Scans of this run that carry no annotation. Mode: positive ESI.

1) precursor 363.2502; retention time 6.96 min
    148.9578[26]
    226.1081[6]
    232.8334[16]
    246.9682[100]
    254.2658[10]
    255.2472[6]
    265.0988[18]
    288.3021[7]
    302.9881[17]
    305.0052[13]
    317.0487[10]
    318.1847[12]
    319.2549[7]
    319.9858[9]
    321.7640[6]
    327.0766[11]
    345.1875[53]
    345.9440[20]

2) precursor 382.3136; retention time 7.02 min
    103.0139[100]
    119.1242[5]
    161.1224[9]
    175.0414[41]
    221.1197[13]
    284.2438[6]
    308.1058[7]
    319.2873[15]
    322.1620[6]
    322.8304[6]
    325.0160[14]
    337.1442[22]
    338.3507[6]
    340.2639[7]
    347.3546[5]
    363.6643[10]
    364.2965[31]
    365.2839[43]

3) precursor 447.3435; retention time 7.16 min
    141.0396[53]
    148.9100[7]
    273.1892[5]
    289.0715[57]
    307.1987[22]
    325.1723[4]
    385.0981[7]
    387.0248[4]
    390.1770[2]
    393.2579[6]
    402.1185[5]
    402.9500[15]
    405.1531[3]
    411.2845[27]
    425.4268[4]
    429.2657[72]
    430.9524[100]
    431.9791[5]

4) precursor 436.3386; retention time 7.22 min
    209.1120[3]
    222.1537[2]
    321.9652[3]
    322.9474[8]
    324.9136[5]
    336.2586[2]
    354.9471[4]
    372.9478[2]
    376.0500[6]
    377.2192[4]
    390.4517[2]
    391.2756[100]
    392.8278[5]
    394.9058[3]
    418.3148[19]
    419.3095[23]
    427.4452[2]
    428.3147[5]

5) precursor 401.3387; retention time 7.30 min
    177.1672[3]
    201.0934[4]
    217.1770[4]
    253.1751[4]
    255.3201[4]
    257.1567[5]
    271.1673[7]
    275.1930[5]
    341.1681[11]
    341.9978[3]
    342.8309[6]
    355.3669[9]
    356.2449[5]
    357.0580[4]
    357.9072[3]
    365.3656[38]
    383.2937[100]
    384.3942[7]

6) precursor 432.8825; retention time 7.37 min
    210.9280[11]
    269.0032[19]
    318.7872[9]
    320.8872[100]
    321.8987[6]
    322.8951[59]
    369.3533[7]
    370.2341[7]
    372.9348[19]
    375.2244[24]
    387.2833[7]
    388.2715[6]
    388.9867[8]
    396.2697[6]
    397.4243[12]
    414.4801[17]
    415.3863[36]
    416.2166[7]

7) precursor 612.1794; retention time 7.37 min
    149.0438[29]
    221.0830[24]
    223.0802[10]
    239.0932[18]
    281.0490[10]
    283.0483[8]
    285.0071[27]
    286.0088[9]
    287.0048[26]
    299.0598[24]
    300.0593[8]
    301.0565[15]
    355.0675[60]
    356.0679[40]
    357.0652[100]
    417.0356[10]
    420.9896[9]
    422.9995[11]

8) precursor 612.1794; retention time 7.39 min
    221.1103[4]
    223.0701[4]
    269.0115[4]
    283.0739[3]
    355.0240[48]
    356.1177[33]
    357.0488[100]
    373.0562[4]
    549.6179[2]
    551.7566[3]
    555.0952[3]
    556.0211[14]
    556.6327[3]
    567.7094[2]
    577.1990[3]
    579.1914[8]
    594.2354[12]
    595.1970[13]

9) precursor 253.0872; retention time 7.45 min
    138.1294[18]
    153.1815[5]
    169.1913[5]
    178.0981[12]
    179.0730[3]
    193.0975[7]
    195.1824[6]
    196.1229[42]
    197.0714[3]
    207.2450[7]
    209.2104[3]
    211.0559[19]
    217.2276[7]
    235.1478[100]
    236.1767[23]

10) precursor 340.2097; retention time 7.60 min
    96.8922[19]
    128.9531[51]
    137.8815[21]
    149.0222[87]
    212.2548[18]
    234.0457[18]
    261.8441[18]
    263.8940[19]
    277.1434[26]
    282.7984[19]
    298.9757[51]
    324.9843[100]
    332.9181[19]

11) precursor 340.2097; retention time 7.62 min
    149.0446[3]
    175.1505[3]
    234.2732[3]
    266.7361[3]
    271.3301[7]
    277.1063[90]
    280.0578[5]
    281.1233[10]
    282.1628[3]
    285.1184[3]
    295.0802[100]
    297.0449[7]
    298.0638[3]
    299.1073[3]
    309.9667[3]
    322.2821[27]
    323.2923[21]
    331.7234[3]

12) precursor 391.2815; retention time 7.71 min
    113.1327[32]
    148.9473[97]
    166.9929[18]
    259.2072[3]
    261.1191[22]
    279.0886[100]
    285.1049[3]
    328.1691[3]
    331.2220[5]
    346.3581[5]
    373.3348[12]
    374.2112[4]

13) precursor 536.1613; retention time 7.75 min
    149.0438[52]
    167.0541[18]
    184.0718[4]
    221.0826[10]
    223.0619[8]
    225.0406[4]
    239.0928[8]
    281.0491[51]
    299.0596[100]
    326.9636[3]
    341.0158[6]
    344.9739[27]
    359.0258[14]
    415.0338[34]

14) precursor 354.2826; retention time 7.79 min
    103.0366[100]
    175.1544[64]
    266.9660[2]
    309.1279[2]
    336.1924[6]
    337.1790[38]

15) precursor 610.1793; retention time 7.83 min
    149.0438[14]
    167.0542[5]
    221.0827[25]
    225.0409[3]
    239.0932[16]
    281.0491[11]
    285.0080[32]
    299.0596[23]
    344.9737[6]
    355.0676[100]
    400.9821[8]
    415.0346[10]
    418.9924[8]

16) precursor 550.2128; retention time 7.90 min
    108.9187[5]
    123.1455[6]
    149.0439[52]
    167.0547[16]
    221.0827[100]
    225.0412[71]
    239.0932[65]
    264.0688[4]
    281.0497[19]
    295.1013[22]
    299.0601[39]
    308.0118[5]
    343.7410[5]
    355.0627[7]
    369.1182[18]
    428.0748[4]
    521.3601[5]

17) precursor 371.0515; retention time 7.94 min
    111.0433[2]
    116.9672[24]
    118.9831[3]
    129.0536[2]
    159.0138[2]
    195.0346[100]
    268.9484[8]
    269.1281[3]
    285.0076[10]
    310.9942[8]
    329.0047[4]
    355.0679[4]

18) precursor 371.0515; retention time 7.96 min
    129.0354[12]
    146.9839[13]
    195.0546[6]
    240.2724[2]
    241.1327[13]
    259.1004[50]
    268.2716[7]
    269.0266[4]
    283.0959[3]
    310.9252[3]
    313.2215[3]
    326.2638[7]
    327.0686[2]
    328.9920[22]
    335.2062[2]
    353.1145[18]
    354.1381[5]
    355.0795[100]

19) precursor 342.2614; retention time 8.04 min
    125.0892[3]
    163.1819[2]
    181.1798[6]
    224.9982[3]
    268.1264[3]
    279.1141[3]
    282.0897[5]
    283.1150[100]
    284.1468[16]
    286.1016[3]
    296.3435[3]
    297.2014[25]
    298.9773[4]
    300.1263[3]
    300.8863[3]
    313.1096[3]
    324.1383[22]
    325.0306[10]

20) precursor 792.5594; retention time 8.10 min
    502.2947[2]
    507.4519[3]
    517.2679[4]
    605.6600[13]
    606.5002[17]
    607.5614[100]
    608.4707[8]
    651.5784[6]
    718.5558[3]
    762.0177[5]
    774.7705[7]
    775.5647[3]
    792.5479[3]

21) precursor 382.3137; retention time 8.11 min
    102.9244[5]
    103.0747[100]
    106.8921[6]
    128.9526[8]
    148.0215[6]
    172.0183[6]
    203.2082[5]
    235.1799[6]
    258.9952[20]
    284.2929[8]
    382.3150[56]

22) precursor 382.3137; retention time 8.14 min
    95.1232[5]
    103.0323[100]
    163.1499[6]
    175.1241[44]
    239.2850[6]
    247.2196[9]
    283.0323[9]
    284.2955[20]
    297.0023[9]
    301.1036[7]
    311.2519[6]
    322.9244[12]
    337.2765[60]
    338.0876[8]
    338.7597[7]
    347.4099[5]
    364.1597[68]
    365.2285[24]

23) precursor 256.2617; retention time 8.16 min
    97.0703[5]
    124.0952[6]
    139.0901[8]
    142.1695[8]
    154.1133[9]
    156.1825[8]
    158.1430[10]
    179.0866[9]
    196.1240[18]
    197.1432[11]
    198.1732[9]
    210.0824[23]
    220.1783[29]
    221.0784[34]
    226.0275[7]
    228.1636[41]
    238.1557[100]
    239.0936[54]

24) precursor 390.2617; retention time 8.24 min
    169.1020[12]
    181.2336[8]
    201.2383[18]
    211.1374[16]
    218.1026[10]
    327.1999[22]
    330.1073[16]
    331.2107[100]
    332.1584[13]
    333.9820[7]
    335.0451[11]
    345.1018[93]
    346.0962[11]
    348.0691[15]
    355.2073[15]
    360.6595[7]
    372.3713[36]
    373.2481[24]

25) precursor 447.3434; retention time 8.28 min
    344.1856[5]
    346.1651[25]
    360.1794[3]
    374.1964[10]
    389.2195[100]
    391.1042[29]

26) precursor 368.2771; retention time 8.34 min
    85.0371[39]
    123.1331[9]
    132.9794[15]
    147.1126[12]
    156.9971[15]
    189.1334[100]
    190.1164[8]
    207.1724[65]
    239.2729[8]
    267.2316[8]
    281.1138[9]
    308.1962[6]
    309.2539[60]
    310.1473[8]
    323.1425[19]
    327.1005[10]
    350.3803[29]
    351.2858[35]

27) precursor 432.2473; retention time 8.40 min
    98.9837[13]
    208.9513[3]
    210.9483[3]
    331.1283[88]
    387.1905[100]

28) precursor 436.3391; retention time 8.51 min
    173.1069[3]
    213.0965[4]
    215.1529[8]
    216.0696[2]
    231.0169[5]
    262.1816[3]
    302.9121[3]
    322.1041[3]
    324.8244[4]
    373.4153[4]
    376.0372[8]
    376.9201[3]
    378.0121[4]
    391.2297[100]
    392.8862[3]
    395.2641[4]
    418.4420[17]
    419.1204[4]

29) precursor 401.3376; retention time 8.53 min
    175.1214[5]
    211.2243[4]
    217.1090[5]
    245.1695[4]
    247.1580[6]
    257.1425[4]
    271.1325[4]
    341.2887[7]
    342.0883[5]
    343.1597[6]
    355.3976[7]
    356.1653[7]
    356.9590[5]
    357.9907[5]
    365.3787[35]
    366.2735[4]
    383.2250[100]
    384.1365[12]

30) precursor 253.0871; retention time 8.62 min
    137.1133[3]
    138.1083[19]
    169.1041[3]
    178.1662[18]
    179.1903[3]
    180.1619[3]
    181.1505[3]
    193.1538[5]
    194.0703[7]
    195.0666[6]
    196.1534[43]
    196.9697[8]
    207.1755[6]
    210.9402[22]
    217.1364[11]
    221.1063[2]
    235.1429[100]
    236.1609[30]

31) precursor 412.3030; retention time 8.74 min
    121.1219[12]
    135.1430[17]
    175.1286[17]
    180.1187[14]
    189.1640[16]
    191.0871[77]
    205.1695[15]
    209.1440[19]
    215.2045[18]
    335.2164[21]
    342.4132[22]
    353.2041[100]
    366.2113[15]
    367.2598[43]
    368.8943[15]
    394.1427[38]
    395.2276[72]
    403.4744[16]

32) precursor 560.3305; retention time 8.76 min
    156.1518[14]
    174.1319[43]
    184.0666[5]
    339.0980[2]
    425.2916[2]
    474.9687[2]
    500.2906[7]
    501.1214[2]
    505.4484[2]
    514.2635[2]
    515.7253[7]
    516.4391[5]
    517.0592[3]
    533.0212[3]
    542.3146[100]
    543.2083[5]
    551.2552[2]

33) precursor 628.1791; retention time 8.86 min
    422.9975[19]
    499.0278[4]
    555.0901[75]
    611.1522[100]

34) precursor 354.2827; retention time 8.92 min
    103.0410[100]
    175.0287[74]
    255.1635[3]
    295.1225[3]
    309.1998[2]
    336.2141[8]
    337.2162[41]

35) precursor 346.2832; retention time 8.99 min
    85.0242[15]
    86.1113[4]
    87.1097[3]
    184.1471[5]
    185.1078[3]
    283.1843[5]
    285.1744[4]
    286.1820[34]
    287.1673[100]
    288.2529[3]
    301.1474[7]
    302.1953[2]
    328.3124[4]
    329.2026[5]

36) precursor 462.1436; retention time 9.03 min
    101.9669[5]
    104.1065[57]
    146.9809[26]
    149.0432[7]
    171.0108[4]
    202.9628[8]
    240.9464[4]
    257.2090[16]
    266.2489[4]
    359.0256[11]
    403.1828[100]
    406.1144[5]

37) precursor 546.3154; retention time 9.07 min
    160.0201[72]
    361.2919[30]
    405.3015[16]
    448.3404[8]
    454.3694[8]
    465.4236[13]
    483.3880[16]
    486.1688[13]
    487.0924[7]
    489.9055[7]
    501.1885[16]
    502.1811[7]
    502.8547[10]
    516.6922[7]
    519.8912[7]
    523.8979[10]
    528.3094[100]
    529.3551[21]

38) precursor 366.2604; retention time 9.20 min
    91.9835[4]
    176.1625[7]
    194.9592[6]
    204.1357[6]
    208.8333[5]
    232.7630[6]
    250.1330[5]
    284.0241[5]
    307.1854[80]
    324.8448[11]
    348.1767[9]
    366.2608[100]

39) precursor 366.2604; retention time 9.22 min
    293.1032[2]
    303.2464[2]
    306.1744[3]
    307.1403[100]
    308.2276[3]
    321.3644[7]
    331.3698[3]
    339.9297[4]
    348.1322[16]
    349.1219[11]
    350.0284[2]
    357.2774[2]

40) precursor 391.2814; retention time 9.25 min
    113.0552[46]
    148.9621[100]
    166.9526[19]
    260.2443[4]
    261.0801[26]
    279.1142[99]
    280.0131[4]
    317.0437[3]
    327.2778[2]
    331.1109[5]
    332.2879[3]
    335.1573[2]
    346.2277[7]
    347.2562[4]
    348.0277[3]
    373.2645[16]
    374.2499[3]

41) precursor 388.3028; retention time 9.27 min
    85.0728[25]
    145.0490[23]
    145.9249[10]
    192.1624[7]
    209.2097[8]
    210.2339[17]
    311.2737[8]
    312.2591[35]
    329.1946[11]
    330.3159[59]
    332.1997[17]
    333.1914[100]
    343.1685[7]
    344.1890[32]
    345.1195[14]
    346.0904[12]
    371.2326[25]
    372.2768[11]

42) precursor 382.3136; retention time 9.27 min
    103.0747[100]
    106.0743[6]
    139.9929[6]
    148.9185[6]
    166.0904[6]
    178.0106[6]
    190.1928[6]
    204.8151[6]
    222.9163[5]
    253.9787[6]
    258.9945[26]
    266.2796[10]
    283.1414[7]
    319.7112[5]
    328.0080[5]
    382.3180[86]

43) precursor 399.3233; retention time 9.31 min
    127.1120[4]
    129.0603[9]
    197.2026[4]
    199.0712[6]
    245.1459[4]
    247.2270[3]
    255.1265[23]
    269.2164[4]
    273.2668[10]
    299.1470[63]
    325.2630[3]
    339.1461[11]
    340.1533[7]
    341.2126[11]
    353.2117[6]
    363.3589[14]
    381.2749[100]
    382.2075[11]

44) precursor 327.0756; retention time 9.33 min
    105.0958[8]
    174.8986[8]
    199.2049[6]
    213.0811[10]
    235.0911[4]
    249.2053[7]
    250.9249[100]
    253.2235[8]
    265.2447[6]
    267.1245[22]
    268.1785[7]
    269.0287[5]
    271.0796[5]
    281.1483[8]
    291.0930[12]
    299.1930[5]
    309.0785[55]
    310.0000[8]

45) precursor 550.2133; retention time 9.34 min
    128.9523[5]
    149.0440[40]
    167.0544[13]
    221.0827[100]
    225.0411[59]
    231.0321[4]
    239.0931[60]
    281.0493[14]
    295.1018[20]
    299.0597[34]
    300.7632[4]
    313.1118[6]
    355.0676[10]
    369.1207[12]
    377.2255[5]
    420.0267[4]
    431.2654[4]
    451.2046[5]

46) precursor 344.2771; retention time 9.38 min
    85.0236[20]
    183.1550[12]
    285.1455[100]
    286.0281[3]

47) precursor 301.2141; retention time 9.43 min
    130.9993[9]
    170.1839[12]
    172.1298[10]
    187.1393[7]
    197.1085[8]
    199.1510[9]
    240.2454[58]
    241.0696[58]
    242.0087[11]
    243.0919[8]
    244.1480[21]
    255.1954[68]
    256.2372[13]
    257.1761[7]
    259.1158[9]
    265.2000[42]
    283.1794[100]
    284.1172[18]

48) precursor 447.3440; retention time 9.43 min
    149.0224[2]
    273.2190[5]
    329.1628[4]
    344.1850[6]
    345.1584[5]
    346.1653[37]
    347.1729[2]
    353.1851[2]
    360.1798[8]
    361.1889[5]
    373.1888[4]
    374.1966[14]
    389.2197[100]

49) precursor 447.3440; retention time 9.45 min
    85.0777[3]
    141.0782[10]
    273.2633[3]
    289.1328[12]
    307.1472[5]
    346.1350[2]
    389.1548[100]
    390.0712[5]
    429.2607[7]
    431.0028[17]

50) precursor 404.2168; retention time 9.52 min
    163.1755[11]
    170.9640[8]
    269.2328[7]
    281.2490[14]
    325.3122[8]
    332.2108[10]
    341.2539[60]
    344.0748[31]
    345.0462[27]
    359.1560[20]
    359.9756[11]
    360.9976[23]
    363.3507[11]
    368.3457[12]
    369.3234[16]
    386.2082[70]
    387.2619[100]
    388.3943[10]

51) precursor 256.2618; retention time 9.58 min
    102.0793[9]
    113.0575[12]
    137.0292[5]
    151.0502[6]
    154.0565[5]
    164.1555[5]
    185.1328[11]
    192.2421[6]
    196.1402[42]
    196.9883[7]
    203.2283[4]
    210.0213[8]
    214.2669[20]
    214.9607[11]
    220.2041[15]
    238.1696[100]
    239.2074[58]
    240.0073[7]

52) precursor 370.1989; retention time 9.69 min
    171.0093[7]
    195.0091[7]
    209.1646[21]
    279.1099[58]
    281.0392[6]
    281.9744[5]
    310.1776[9]
    311.1328[46]
    312.0465[8]
    313.1822[14]
    314.1892[41]
    324.2026[7]
    325.1931[100]
    326.8879[9]
    329.0258[28]
    352.1949[13]
    353.1499[17]
    354.0554[6]

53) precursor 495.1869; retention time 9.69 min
    95.0847[4]
    127.0145[17]
    142.8668[4]
    167.1203[4]
    179.0450[11]
    181.0246[60]
    195.0404[16]
    209.0550[11]
    227.0452[9]
    257.0543[6]
    283.1071[20]
    313.1174[78]
    357.8558[4]
    369.1801[100]
    383.0616[5]
    439.1249[91]
    439.2007[7]
    495.1867[47]

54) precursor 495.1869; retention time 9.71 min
    369.1625[18]
    370.1349[5]
    401.4267[2]
    403.1014[4]
    409.7073[3]
    432.3660[5]
    435.1534[3]
    436.1114[3]
    437.1368[4]
    439.1323[100]
    440.0622[12]
    450.2112[8]
    450.8857[10]
    451.8848[6]
    459.0915[2]
    477.2415[21]
    478.1540[6]
    485.9807[3]

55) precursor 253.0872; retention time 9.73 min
    138.1089[23]
    139.0277[3]
    153.1974[3]
    154.1331[4]
    155.1229[3]
    169.2107[3]
    178.1251[14]
    180.2277[4]
    193.1373[3]
    195.0348[4]
    196.0990[49]
    197.1891[17]
    207.2348[4]
    210.0932[5]
    211.0432[28]
    217.1971[12]
    235.2538[100]
    236.1600[26]

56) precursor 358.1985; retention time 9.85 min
    245.0919[3]
    246.1610[2]
    295.1797[5]
    298.2441[4]
    299.2028[15]
    313.0796[100]
    340.1437[9]
    341.2002[12]

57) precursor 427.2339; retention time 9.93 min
    111.0132[4]
    129.0091[15]
    269.0907[100]
    287.2034[27]
    315.1421[2]
    367.0651[9]
    368.9761[2]
    382.9503[5]
    409.2013[19]
    410.2079[3]

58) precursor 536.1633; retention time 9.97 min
    104.1064[8]
    149.0439[58]
    167.0544[21]
    184.0720[21]
    221.0830[9]
    223.0619[8]
    225.0414[8]
    239.0934[7]
    281.0493[57]
    283.0275[2]
    299.0598[100]
    326.9634[5]
    341.0151[5]
    344.9743[35]
    355.0669[2]
    359.0258[14]
    415.0343[17]

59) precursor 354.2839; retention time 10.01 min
    103.0528[100]
    175.0720[76]
    255.1364[5]
    299.1906[3]
    309.2122[3]
    336.2920[9]
    337.1931[32]

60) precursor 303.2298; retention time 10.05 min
    161.1882[4]
    167.1171[2]
    175.1516[2]
    183.0497[4]
    187.1527[4]
    201.1631[10]
    203.1438[2]
    205.1348[2]
    219.2480[4]
    229.1943[2]
    233.1809[4]
    243.0946[5]
    247.1874[4]
    257.1767[9]
    261.2401[5]
    267.1758[30]
    285.1674[100]
    286.1446[14]

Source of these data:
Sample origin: Mus musculus
Study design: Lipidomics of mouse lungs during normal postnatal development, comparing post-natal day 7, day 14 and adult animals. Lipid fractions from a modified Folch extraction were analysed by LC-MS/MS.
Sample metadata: material: lung; method: LC-MS/MS lipidomics, HSS T3 column, Velos Orbitrap, positive mode; strain: C57BL/6J
Data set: Lipidomics reveals dramatic lipid compositional changes in the maturing postnatal lung
Accession: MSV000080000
